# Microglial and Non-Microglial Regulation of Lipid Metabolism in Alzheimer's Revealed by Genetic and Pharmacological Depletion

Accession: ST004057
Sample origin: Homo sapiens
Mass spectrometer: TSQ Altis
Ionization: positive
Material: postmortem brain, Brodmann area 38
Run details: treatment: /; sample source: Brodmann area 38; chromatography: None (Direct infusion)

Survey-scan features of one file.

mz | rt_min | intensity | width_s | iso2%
334.2 | 0.56 | 2.9e5 | 2 | -
250.1 | 0.56 | 2.7e5 | 3 | -
562.6 | 0.56 | 2.1e5 | 3 | -
583.4 | 0.56 | 1.7e5 | 6 | -
453.4 | 0.56 | 1.2e5 | 6 | -
440.3 | 0.56 | 1.2e5 | 3 | -
300.1 | 0.56 | 1.2e5 | 3 | -
480.2 | 0.56 | 1.2e5 | 4 | -
479.3 | 0.56 | 1.2e5 | 6 | -
575.7 | 0.56 | 1.0e5 | 9 | -
288.2 | 0.56 | 7.6e4 | 3 | -
405.2 | 0.57 | 1.1e6 | 3 | 28
227.0 | 0.57 | 9.4e5 | 3 | -
381.1 | 0.57 | 6.7e5 | 4 | -
507.3 | 0.57 | 5.9e5 | 4 | -
313.2 | 0.57 | 5.2e5 | 3 | -
581.2 | 0.57 | 4.6e5 | 3 | -
226.1 | 0.57 | 4.2e5 | 3 | -
314.1 | 0.57 | 3.9e5 | 2 | -
315.1 | 0.57 | 3.9e5 | 3 | -
502.3 | 0.57 | 3.6e5 | 3 | -
506.4 | 0.57 | 3.5e5 | 4 | -
411.1 | 0.57 | 3.5e5 | 4 | -
278.0 | 0.57 | 3.4e5 | 2 | -
360.2 | 0.57 | 3.3e5 | 3 | -
547.3 | 0.57 | 3.2e5 | 3 | -
470.2 | 0.57 | 3.1e5 | 4 | -
520.4 | 0.57 | 2.6e5 | 6 | -
298.2 | 0.57 | 1.8e5 | 5 | -
467.1 | 0.57 | 1.7e5 | 3 | -
260.1 | 0.57 | 1.7e5 | 3 | -
419.2 | 0.57 | 1.4e5 | 4 | -
501.5 | 0.57 | 1.2e5 | 4 | -
456.2 | 0.57 | 1.0e5 | 3 | -
275.1 | 0.59 | 1.1e6 | 2 | -
344.2 | 0.59 | 7.7e5 | 3 | -
591.3 | 0.59 | 6.6e5 | 4 | -
590.5 | 0.59 | 6.5e5 | 6 | -
363.2 | 0.59 | 6.1e5 | 4 | -
362.2 | 0.59 | 4.5e5 | 3 | -
